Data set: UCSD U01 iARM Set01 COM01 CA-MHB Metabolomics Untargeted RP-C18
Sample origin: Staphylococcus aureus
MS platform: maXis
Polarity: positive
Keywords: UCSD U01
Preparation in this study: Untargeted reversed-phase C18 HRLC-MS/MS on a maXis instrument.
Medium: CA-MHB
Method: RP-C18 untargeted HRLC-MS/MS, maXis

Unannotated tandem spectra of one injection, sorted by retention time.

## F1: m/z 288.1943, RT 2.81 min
strong (>30%): 86.1017 129.1068
medium (5-30%): 69.0756 72.0862 110.0749 116.0746 118.0905 143.1220 171.1169 175.1113
weak (<5%): 87.1048 120.0874 130.1090 157.1014

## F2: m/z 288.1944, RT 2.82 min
strong (>30%): 86.1018 129.1067
medium (5-30%): 72.0870 87.1054 118.0907 143.1223 175.1116
weak (<5%): 69.0759 70.0721 116.0759 130.1098 157.1025 171.1160

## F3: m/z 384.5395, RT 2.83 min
strong (>30%): 70.0714 110.0761 127.0910 155.0925 183.1532 215.1425 259.1378 266.1273 363.1798
medium (5-30%): 101.0761 217.1213 235.1225 249.1014 272.1630

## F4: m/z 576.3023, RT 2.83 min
strong (>30%): 217.1221 266.1274 314.1733 363.1790
medium (5-30%): 110.0759 155.0968 229.1578 235.1218 315.1711 331.1641 419.7224 428.2149 500.2374 573.3152

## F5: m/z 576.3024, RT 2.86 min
strong (>30%): 217.1219 266.1265 314.1736
medium (5-30%): 110.0761 155.0962 235.1225 245.1312 259.1369 315.1665 331.1642 363.1797 428.2163 500.2354 573.3180

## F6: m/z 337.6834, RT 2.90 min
strong (>30%): 70.0712 130.0543 136.0800 143.1222 147.0805 233.1312 244.1319
medium (5-30%): 72.0868 84.0500 171.1160 227.1055 234.1344 245.1332 261.1263

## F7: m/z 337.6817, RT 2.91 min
strong (>30%): 70.0713 72.0869 130.0542 136.0800 143.1220 147.0804 227.1061 233.1311 244.1321
medium (5-30%): 84.0503 171.1161 234.1349 245.1345 261.1261

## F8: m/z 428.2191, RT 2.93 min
strong (>30%): 70.0713 110.0761 166.0647 217.1212 235.1216 266.1286 269.1097 302.1482 363.1793 380.1750 397.1663
medium (5-30%): 101.0764 324.6587 380.6779

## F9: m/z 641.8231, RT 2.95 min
strong (>30%): 217.1221 226.1215 314.1729 472.2424
medium (5-30%): 198.1294 244.1324 269.1085 315.1728 355.1655 363.1773 380.1733 397.1655 473.2477 641.8255

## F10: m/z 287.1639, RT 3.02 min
strong (>30%): 70.0716 112.0910 116.0751 127.0907 169.1124 186.1387 214.1330
medium (5-30%): 113.0748 120.0852 155.0859 157.1121 187.1430 197.1075 217.1380

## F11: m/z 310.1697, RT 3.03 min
strong (>30%): 70.0711 84.0862 104.0580 120.0854 147.1166 217.1372 244.1679
medium (5-30%): 110.0747 129.1058 130.0905 226.1565 245.1320 245.1674 251.1239

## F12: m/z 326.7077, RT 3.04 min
strong (>30%): 70.0718 72.0866 86.1017 130.0544 147.0806 169.1375 185.1682 244.1321
medium (5-30%): 183.1523 197.1322 211.1476 213.1633 227.1053 245.1352
